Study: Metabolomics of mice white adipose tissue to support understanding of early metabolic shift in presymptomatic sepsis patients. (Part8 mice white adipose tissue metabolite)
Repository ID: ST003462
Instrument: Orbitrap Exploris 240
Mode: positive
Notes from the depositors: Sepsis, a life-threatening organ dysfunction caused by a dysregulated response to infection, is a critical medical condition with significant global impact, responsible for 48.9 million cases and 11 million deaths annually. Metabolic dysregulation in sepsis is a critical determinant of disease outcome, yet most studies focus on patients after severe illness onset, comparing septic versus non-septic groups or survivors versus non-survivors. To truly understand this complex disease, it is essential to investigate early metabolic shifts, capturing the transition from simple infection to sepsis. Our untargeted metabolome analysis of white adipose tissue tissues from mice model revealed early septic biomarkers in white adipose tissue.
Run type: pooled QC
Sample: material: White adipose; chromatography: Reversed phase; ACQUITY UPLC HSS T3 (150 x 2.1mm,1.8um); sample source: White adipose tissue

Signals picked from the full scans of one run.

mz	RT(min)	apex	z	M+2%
137.059	5.46	7.3e4	-	-
465.293	5.47	3.6e5	2	-
138.128	5.47	3.2e5	-	-
288.203	5.47	3.0e5	-	-
330.185	5.47	2.9e5	-	-
144.138	5.47	2.1e5	-	-
281.113	5.47	1.6e5	-	-
100.112	5.47	1.0e5	-	-
265.195	5.48	2.2e5	-	-
806.801	5.48	1.7e5	-	-
429.734	5.48	7.4e4	-	-
239.149	5.49	2.4e5	-	-
806.969	5.49	1.8e5	-	-
256.175	5.49	1.7e5	-	-
691.688	5.49	1.1e5	-	-
691.975	5.49	8.7e4	-	-
691.545	5.49	8.1e4	-	-
252.159	5.51	6.9e5	1	-
496.628	5.51	4.0e5	3	-
691.832	5.51	1.5e5	-	-
744.438	5.52	4.1e5	2	-
558.342	5.52	3.5e5	-	-
446.182	5.52	2.7e5	-	-
685.393	5.52	2.2e5	-	-
582.012	5.52	2.1e5	3	-
291.064	5.52	1.8e5	-	-
439.241	5.52	1.7e5	-	-
315.065	5.52	1.7e5	-	-
110.098	5.52	1.4e5	-	-
296.043	5.52	1.2e5	-	-
370.208	5.52	1.1e5	-	-
968.161	5.52	9.2e4	-	-
219.134	5.52	8.5e4	-	-
121.954	5.52	7.8e4	-	-
391.997	5.52	7.0e4	-	-
347.265	5.53	8.1e5	-	-
126.118	5.53	7.7e5	-	-
175.134	5.53	5.5e5	-	-
138.093	5.53	5.4e5	-	-
596.295	5.53	5.2e5	-	-
823.344	5.53	4.0e5	1	-
664.172	5.53	3.6e5	-	-
109.092	5.53	3.4e5	-	-
635.754	5.53	3.2e5	-	-
745.431	5.53	2.9e5	-	-
129.128	5.53	2.3e5	-	-
974.488	5.53	2.3e5	-	-
195.112	5.53	2.3e5	-	-
595.288	5.53	2.2e5	-	-
113.087	5.53	2.2e5	-	-
400.177	5.53	2.0e5	-	-
423.167	5.53	1.8e5	-	-
81.033	5.53	1.8e5	-	-
800.858	5.53	1.8e5	-	-
136.081	5.53	1.8e5	-	-
108.086	5.53	1.7e5	-	-
812.852	5.53	1.6e5	-	-
674.239	5.53	1.5e5	-	-
258.089	5.53	1.4e5	-	-
155.097	5.53	1.4e5	-	-
635.252	5.53	1.3e5	-	-
385.213	5.53	1.1e5	-	-
215.139	5.53	1.1e5	-	-
437.161	5.53	1.0e5	-	-
218.100	5.53	9.2e4	-	-
183.058	5.53	9.1e4	-	-
243.097	5.54	6.9e5	-	-
507.170	5.54	5.1e5	-	-
281.053	5.54	2.5e5	-	-
221.095	5.54	2.5e5	-	-
664.249	5.54	2.3e5	-	-
360.213	5.54	2.2e5	-	-
172.124	5.54	2.2e5	-	-
642.268	5.54	2.0e5	-	-
567.877	5.54	1.9e5	-	-
117.055	5.54	1.8e5	-	-
225.196	5.54	1.6e5	-	-
273.055	5.54	9.1e4	-	-
295.181	5.54	8.2e4	-	-
175.036	5.54	7.4e4	-	-
624.817	5.55	8.2e4	-	-
373.281	5.56	7.2e5	1	-
209.102	5.56	4.5e5	1	-
233.150	5.56	3.2e5	-	-
227.139	5.56	1.8e5	-	-
191.091	5.56	8.5e4	-	-
282.142	5.56	7.1e4	-	-
188.068	5.57	5.8e5	-	-
149.060	5.57	4.3e5	-	-
266.011	5.57	3.8e5	-	-
131.049	5.57	3.0e5	-	-
100.076	5.57	2.2e5	-	-
418.266	5.57	1.7e5	-	-
103.054	5.57	1.6e5	-	-
421.256	5.57	1.4e5	-	-
487.257	5.57	1.3e5	2	-
163.096	5.57	1.2e5	-	-
134.081	5.57	8.4e4	-	-
439.563	5.57	7.4e4	-	-
246.145	5.57	6.9e4	-	-
